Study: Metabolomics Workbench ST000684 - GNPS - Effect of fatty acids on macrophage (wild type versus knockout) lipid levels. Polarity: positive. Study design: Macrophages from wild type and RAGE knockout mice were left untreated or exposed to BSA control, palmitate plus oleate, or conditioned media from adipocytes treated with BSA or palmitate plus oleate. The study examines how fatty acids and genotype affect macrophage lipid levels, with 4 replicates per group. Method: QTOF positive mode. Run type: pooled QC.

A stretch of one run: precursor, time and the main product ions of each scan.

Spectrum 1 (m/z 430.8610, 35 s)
297.1326 999
133.0644 891
279.1243 220
414.1977 180
119.0855 78
415.2125 75
129.0537 64
151.0731 45
413.1892 45
261.1202 40
135.0813 34
105.0685 32

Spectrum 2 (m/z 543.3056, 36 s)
129.1012 999
543.3068 932
437.1883 135
87.0565 111
129.1375 105
526.4075 72
415.2112 62
328.2045 36

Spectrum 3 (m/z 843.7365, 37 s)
415.2094 999
432.2370 613
437.1909 552
438.1937 161
119.0832 145
413.1789 122
416.2182 105
281.1392 72
430.2122 62
455.1617 55
135.0804 55
430.2276 53
429.2609 36

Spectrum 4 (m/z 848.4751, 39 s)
416.2165 999
415.2123 724
417.2196 696
433.2428 516
434.2457 385
432.2387 380
119.0856 147
281.1385 65
120.0888 63
282.1424 50
135.0804 41

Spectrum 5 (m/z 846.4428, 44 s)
415.2115 999
432.2384 426
846.4439 165
119.0853 122
281.1390 111
135.0801 46
397.2023 36
295.1180 32

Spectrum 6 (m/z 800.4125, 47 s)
415.2116 999
369.1820 498
800.4188 345
432.2407 280
386.2089 245
313.1199 101
119.0854 85
281.1389 61

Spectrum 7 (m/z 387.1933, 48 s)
387.1945 999
331.1308 855
370.1841 536
314.1241 300
175.0141 298
313.1195 94
275.0688 85
231.0789 49
83.0503 37
227.0471 28
258.0621 28

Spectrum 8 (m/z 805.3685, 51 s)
437.1933 999
805.3677 401
391.1812 150
421.2183 35

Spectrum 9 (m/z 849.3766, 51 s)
437.1939 999
435.1771 961
416.2158 286
417.2196 263
415.2131 145
418.2198 130
433.2421 82
434.2466 73
432.2376 49
435.3048 47
119.0843 40

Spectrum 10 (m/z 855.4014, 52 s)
439.1989 999
438.1969 725
440.2057 715
441.2092 342
437.1964 327
441.2635 56
487.3329 42
457.2365 33

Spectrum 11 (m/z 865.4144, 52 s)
451.2081 999
865.4141 497
437.1950 358
433.1750 40

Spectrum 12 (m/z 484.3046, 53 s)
484.3022 999
88.1121 332
431.3532 269
449.3596 239
467.3716 218
413.3401 148
403.3576 128
389.3376 38
69.0456 26
416.2147 26
385.3459 23
279.2323 14
277.2167 11
291.2269 10
